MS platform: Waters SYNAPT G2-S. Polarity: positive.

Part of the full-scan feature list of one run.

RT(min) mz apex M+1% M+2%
2.22 189.113 1.2e3 - -
2.22 223.133 1.0e3 - -
2.22 265.105 8.8e2 - -
2.22 211.096 8.5e2 - -
2.22 421.147 7.7e2 - -
2.22 464.257 7.3e2 - -
2.22 143.107 7.2e2 - -
2.22 171.117 6.7e2 - -
2.22 133.065 6.2e2 - -
2.22 231.101 4.3e2 - -
2.24 133.101 3.4e3 - -
2.24 193.122 3.2e3 - -
2.24 176.107 2.7e3 - -
2.24 223.095 2.1e3 - -
2.24 211.133 2.0e3 - -
2.24 151.112 1.9e3 - -
2.24 371.131 1.2e3 - -
2.25 250.144 6.0e3 - -
2.25 197.118 2.9e3 - -
2.25 160.076 2.8e3 - -
2.25 373.147 2.8e3 - -
2.25 152.107 2.4e3 - -
2.25 316.121 1.3e3 - -
2.25 254.139 7.9e2 - -
2.25 110.060 6.8e2 - -
2.25 293.137 4.8e2 - -
2.25 319.165 3.4e2 - -
2.27 184.097 2.7e3 - -
2.27 215.084 2.4e3 - -
2.27 463.254 2.3e3 - -
2.27 440.188 2.2e3 - -
2.27 153.090 2.0e3 - -
2.27 118.065 1.7e3 - -
2.27 357.150 9.3e2 - -
2.27 283.165 8.6e2 - -
2.29 266.139 5.9e3 - -
2.29 351.138 5.5e3 - -
2.29 327.202 5.4e3 - -
2.29 221.075 2.3e3 - -
2.29 274.108 2.1e3 - -
2.29 265.154 1.4e3 - -
2.29 165.128 1.1e3 - -
2.29 285.075 5.0e2 - -
2.29 122.060 4.0e2 - -
2.31 126.066 1.9e3 - -
2.31 103.054 1.6e3 - -
2.31 173.117 1.6e3 - -
2.31 159.092 1.4e3 - -
2.31 360.147 1.2e3 - -
2.31 239.126 1.0e3 - -
2.31 181.122 9.6e2 - -
2.32 149.060 2.4e3 - -
2.32 328.210 1.9e3 - -
2.32 463.086 1.5e3 - -
2.32 167.070 9.7e2 - -
2.32 147.044 8.8e2 - -
2.34 163.039 7.0e3 - -
2.34 450.139 5.4e3 - -
2.34 326.196 5.1e3 - -
2.34 493.145 3.4e3 - -
2.34 293.149 1.8e3 - -
2.34 188.108 1.7e3 - -
2.34 251.128 1.4e3 - -
2.34 229.086 1.2e3 - -
2.34 206.045 6.0e2 - -
2.36 376.150 6.6e3 - -
2.36 471.068 5.1e3 - -
2.36 162.091 2.7e3 - -
2.36 146.060 2.2e3 - -
2.36 554.222 2.1e3 - -
2.36 107.049 1.4e3 - -
2.36 147.117 1.3e3 - -
2.36 166.087 1.2e3 - -
2.36 205.098 1.1e3 - -
2.36 311.146 8.7e2 - -
2.36 263.164 6.1e2 - -
2.37 162.055 1.0e3 - -
2.37 209.117 7.5e2 - -
2.37 211.170 7.4e2 - -
2.37 164.070 7.1e2 - -
2.37 279.159 5.3e2 - -
2.39 109.101 5.8e3 - -
2.39 568.201 3.2e3 - -
2.39 242.175 1.7e3 - -
2.39 275.100 1.1e3 - -
2.39 267.124 7.6e2 - -
2.39 309.131 4.3e2 - -
2.41 180.138 6.1e3 - -
2.41 248.126 5.9e3 - -
2.41 111.080 4.3e3 - -
2.41 266.137 4.3e3 - -
2.41 151.112 3.7e3 - -
2.41 170.081 2.7e3 - -
2.41 123.117 2.5e3 - -
2.41 425.177 2.3e3 - -
2.41 193.159 9.3e2 - -
2.41 299.092 8.3e2 - -
2.41 328.187 6.6e2 - -
2.43 175.148 3.3e3 - -
2.43 131.049 2.4e3 - -
2.43 135.044 2.4e3 - -
2.43 177.127 1.4e3 - -
2.43 207.065 1.3e3 - -
2.43 427.192 1.1e3 - -
2.43 251.164 9.2e2 - -
2.43 309.181 7.3e2 - -
2.43 348.184 6.1e2 - -
2.43 159.117 6.0e2 - -
2.43 284.092 5.6e2 - -
2.45 224.128 6.5e3 - -
2.45 264.121 3.7e3 - -
2.45 442.170 1.2e3 - -
2.45 206.118 5.6e2 - -
2.45 179.071 5.3e2 - -
2.47 426.175 5.3e3 - -
2.47 231.139 9.7e2 - -
2.47 165.056 3.5e2 - -
2.49 369.152 2.2e3 - -
2.49 408.163 1.9e3 - -
2.49 148.039 1.7e3 - -
2.49 241.105 1.7e3 - -
2.49 304.121 1.6e3 - -
2.49 322.132 9.7e2 - -
2.49 238.108 9.5e2 - -
2.49 371.167 7.1e2 - -
2.49 325.175 6.3e2 - -
2.51 181.086 2.6e3 - -
2.51 178.086 2.2e3 - -
2.51 223.096 2.0e3 - -
2.51 279.093 1.2e3 - -
2.51 401.181 1.2e3 - -
2.51 239.128 5.7e2 - -
2.51 246.073 4.2e2 - -
2.51 279.160 4.0e2 - -
2.51 129.069 3.9e2 - -
2.52 196.095 4.8e3 - -
2.52 212.060 1.7e3 - -
2.52 372.238 7.6e2 - -
2.52 218.079 5.7e2 - -
2.52 203.107 4.5e2 - -
2.52 224.092 3.9e2 - -
2.52 1035.221 3.8e2 - -
2.54 471.089 5.3e3 - -
2.54 614.206 4.4e3 - -
2.54 157.122 4.1e3 - -
2.54 315.144 2.6e3 - -
2.54 166.122 2.6e3 - -
2.54 259.097 2.4e3 - -
2.54 156.065 2.4e3 - -
2.54 139.112 2.1e3 - -
2.54 107.049 2.0e3 - -
2.54 197.115 2.0e3 - -
2.54 155.107 1.3e3 - -
2.54 149.060 1.1e3 - -
2.54 282.132 8.3e2 - -
2.54 194.118 6.9e2 - -
2.54 313.159 6.7e2 - -
2.56 242.139 4.7e3 - -
2.56 385.147 4.3e3 - -
2.56 201.112 1.8e3 - -
2.56 183.102 1.7e3 - -
2.56 192.102 1.6e3 - -
2.56 131.050 9.2e2 - -
2.56 313.162 6.3e2 - -
2.58 224.128 2.1e3 - -
2.58 214.144 1.7e3 - -
2.58 151.039 1.1e3 - -
2.58 177.054 9.8e2 - -
2.58 240.160 6.8e2 - -
2.58 399.164 4.7e2 - -
2.58 257.081 4.4e2 - -
2.59 174.091 4.6e3 18 -
2.59 191.071 2.1e3 - -
2.59 180.138 2.0e3 - -
2.59 150.091 2.0e3 - -
2.59 225.110 8.7e2 - -
2.59 208.133 8.0e2 - -
2.59 218.117 6.5e2 - -
2.59 520.180 5.6e2 - -
2.59 221.117 4.4e2 - -
2.59 144.102 4.0e2 - -
2.61 286.110 8.4e2 - -
2.61 285.114 7.8e2 - -
2.61 246.112 6.3e2 - -
2.61 173.082 5.4e2 - -
2.63 233.092 5.0e3 - -
2.63 186.091 2.2e3 - -
2.63 130.050 2.0e3 - -
2.63 232.099 9.7e2 - -
2.63 247.132 7.2e2 - -
2.63 144.080 7.2e2 - -
2.63 201.128 4.6e2 - -
2.63 413.178 4.1e2 - -
2.64 371.131 4.8e3 - -
2.64 188.071 4.4e3 - -
2.64 160.076 3.2e3 - -
2.64 173.117 3.2e3 - -
2.64 532.644 2.2e3 99 -
2.64 118.065 1.7e3 - -
2.64 798.462 1.7e3 - -
2.64 130.065 1.6e3 - -
2.64 146.060 1.5e3 - -
2.64 644.181 9.9e2 - -
2.64 132.081 8.8e2 - -
2.64 240.123 5.7e2 - -
2.64 427.194 3.4e2 - -
2.64 205.086 2.9e2 - -
2.66 264.121 5.5e3 15 -
2.66 244.154 4.4e3 - -
2.66 266.137 3.7e3 - -
2.66 123.117 3.6e3 - -
2.66 167.107 3.6e3 - -
2.66 221.128 3.0e3 - -
2.66 169.123 2.9e3 - -
2.66 151.112 2.4e3 - -
2.66 196.133 2.2e3 - -
2.66 235.133 1.4e3 - -
2.66 191.126 1.1e3 - -
2.66 193.133 9.4e2 - -
2.66 451.123 8.3e2 - -
2.66 280.095 8.1e2 - -
2.66 245.155 7.8e2 - -
2.66 186.112 6.1e2 - -
2.66 130.086 6.1e2 - -
2.66 233.154 4.1e2 - -
2.66 219.102 3.9e2 - -
2.66 171.117 3.8e2 - -
2.68 133.101 2.2e3 - -
2.68 447.091 1.8e3 - -
2.68 287.055 8.4e2 - -
2.68 295.152 8.3e2 - -
2.68 273.167 7.1e2 - -
2.68 414.247 5.3e2 - -
2.68 347.168 4.9e2 - -
2.70 445.076 6.4e3 - -
2.70 173.132 2.9e3 - -
2.70 153.091 1.7e3 - -
2.70 177.055 8.3e2 - -
2.70 181.122 6.3e2 - -
2.70 293.043 5.0e2 - -
2.70 193.159 4.5e2 - -
2.72 287.146 2.2e3 - -
2.72 234.149 1.2e3 - -
2.72 117.070 4.9e2 - -
2.72 181.050 4.5e2 - -
2.72 145.028 3.8e2 - -
2.72 291.119 3.4e2 - -
2.74 249.123 4.2e3 - -
2.74 269.136 3.8e3 - -
2.74 161.108 2.4e3 - -
2.74 225.124 1.8e3 - -
2.74 179.118 1.4e3 - -
2.74 165.128 6.7e2 - -
2.74 251.138 5.8e2 - -
2.74 293.136 4.1e2 - -
2.76 346.222 7.0e3 19 -
2.76 186.091 2.2e3 - -
2.76 198.112 1.2e3 - -
2.76 180.102 7.6e2 - -
2.76 330.227 7.3e2 - -
2.78 246.044 3.7e3 - -
2.78 118.065 1.5e3 - -
2.78 190.086 1.5e3 - -
2.78 397.220 1.2e3 - -
2.78 387.163 9.6e2 - -
2.78 193.086 7.7e2 - -
2.78 331.173 7.4e2 - -
2.78 100.076 4.5e2 - -
2.78 189.091 3.7e2 - -
2.79 501.172 6.2e3 27 -
2.79 285.148 4.4e3 - -
2.79 107.049 4.4e3 - -
2.79 174.058 2.1e3 - -
2.79 159.081 2.1e3 - -
2.79 147.081 1.8e3 - -
2.79 287.091 1.8e3 - -
2.79 173.096 1.0e3 - -
2.79 277.145 9.0e2 - -
2.79 120.995 7.5e2 - -
2.79 485.101 6.7e2 - -
2.79 153.055 6.4e2 - -
2.79 667.298 5.9e2 - -
2.81 175.148 7.0e3 18 -
2.81 423.162 1.3e3 - -
2.81 409.183 9.9e2 - -
2.81 225.148 5.9e2 - -
2.81 224.126 5.2e2 - -
2.81 236.166 5.0e2 - -
2.81 222.113 4.1e2 - -
2.83 237.149 2.3e3 - -
2.83 285.075 2.0e3 - -
2.83 189.127 1.9e3 - -
2.83 255.159 1.6e3 - -
2.83 119.085 1.2e3 - -
2.83 177.127 1.0e3 - -
2.83 229.141 5.2e2 - -
2.83 309.166 4.9e2 - -
2.83 171.150 4.8e2 - -
2.84 191.107 3.3e3 - -
2.84 266.138 2.6e3 - -
2.84 371.167 1.4e3 - -
2.84 163.111 1.2e3 - -
2.84 239.126 7.5e2 - -
2.84 236.092 5.8e2 - -
2.84 261.149 5.8e2 - -
2.84 342.136 5.4e2 - -
2.84 215.107 4.5e2 - -
2.86 268.155 3.0e3 - -
2.86 250.144 2.8e3 - -
2.86 331.127 1.7e3 - -
2.86 175.112 1.3e3 - -
2.86 193.122 1.1e3 - -
2.86 147.117 1.1e3 - -
2.86 290.137 9.6e2 - -
2.86 279.169 8.3e2 - -
2.86 429.208 8.3e2 - -
2.86 311.147 7.8e2 - -
2.86 251.142 6.9e2 - -
2.86 222.149 6.8e2 - -
2.86 294.181 5.9e2 - -
2.86 231.138 4.2e2 - -
2.88 491.118 5.8e3 - -
2.88 149.060 5.5e3 - -
2.88 235.108 3.9e3 - -
2.88 277.118 3.0e3 - -
2.88 134.097 2.8e3 - -
2.88 242.138 2.0e3 - -
2.88 121.065 1.8e3 - -
2.88 191.118 1.8e3 - -
2.88 197.117 1.6e3 - -
2.88 192.102 1.6e3 - -
2.88 257.081 1.5e3 - -
2.88 181.049 1.5e3 - -
2.88 249.148 1.4e3 - -
2.88 179.107 9.9e2 - -
2.88 316.211 5.4e2 - -
2.88 127.039 5.0e2 - -
2.90 427.169 6.0e3 - -
2.90 389.216 4.8e3 - -
2.90 107.086 4.5e3 - -
2.90 135.117 2.5e3 - -
2.90 235.167 1.8e3 - -
2.90 447.091 1.8e3 - -
2.90 371.206 1.7e3 - -
2.90 525.131 1.6e3 - -
2.90 815.371 1.5e3 - -
2.90 214.085 1.0e3 - -
2.90 245.137 1.0e3 - -
2.90 353.195 9.3e2 - -
2.90 149.132 9.0e2 - -
2.90 443.134 8.9e2 - -
2.90 382.206 8.5e2 - -
2.90 473.168 7.8e2 - -
2.90 240.159 7.5e2 - -
2.90 429.172 5.0e2 - -
2.90 341.138 4.8e2 - -
2.91 387.162 4.7e3 22 -
2.91 203.128 2.8e3 - -
2.91 185.117 1.8e3 - -
2.91 157.123 1.3e3 - -
2.91 109.101 1.1e3 - -
2.91 253.143 9.2e2 - -
2.91 227.128 8.3e2 - -
2.91 221.068 7.7e2 - -
2.91 224.129 7.6e2 - -
2.91 442.128 7.0e2 - -
2.91 111.117 4.6e2 - -
2.91 228.158 4.6e2 - -
2.91 263.164 3.3e2 - -
2.91 267.104 3.2e2 - -
2.93 471.089 1.7e3 - -
2.93 311.159 1.2e3 - -
2.95 226.144 4.2e3 - -
2.95 394.197 5.2e2 - -
2.95 345.153 4.0e2 - -
2.96 167.106 3.9e3 16 -
2.96 412.195 3.7e3 - -
2.96 151.075 2.2e3 - -
2.96 207.099 1.2e3 - -
2.96 109.065 1.0e3 - -
2.96 187.112 5.6e2 - -
2.99 130.050 6.5e3 - -
2.99 308.153 3.5e3 - -
2.99 149.096 2.7e3 - -
2.99 163.112 1.7e3 - -
2.99 248.130 1.4e3 - -
2.99 191.107 1.4e3 - -
2.99 161.098 1.2e3 - -
2.99 111.080 1.2e3 - -
2.99 401.142 1.1e3 - -
2.99 208.095 1.1e3 - -
2.99 330.228 7.7e2 - -
2.99 231.138 6.8e2 - -
2.99 232.097 6.4e2 - -
2.99 119.049 4.8e2 - -
2.99 223.132 4.4e2 - -
2.99 225.110 4.3e2 - -
2.99 275.129 4.1e2 - -
2.99 194.081 4.0e2 - -
2.99 203.143 3.4e2 - -
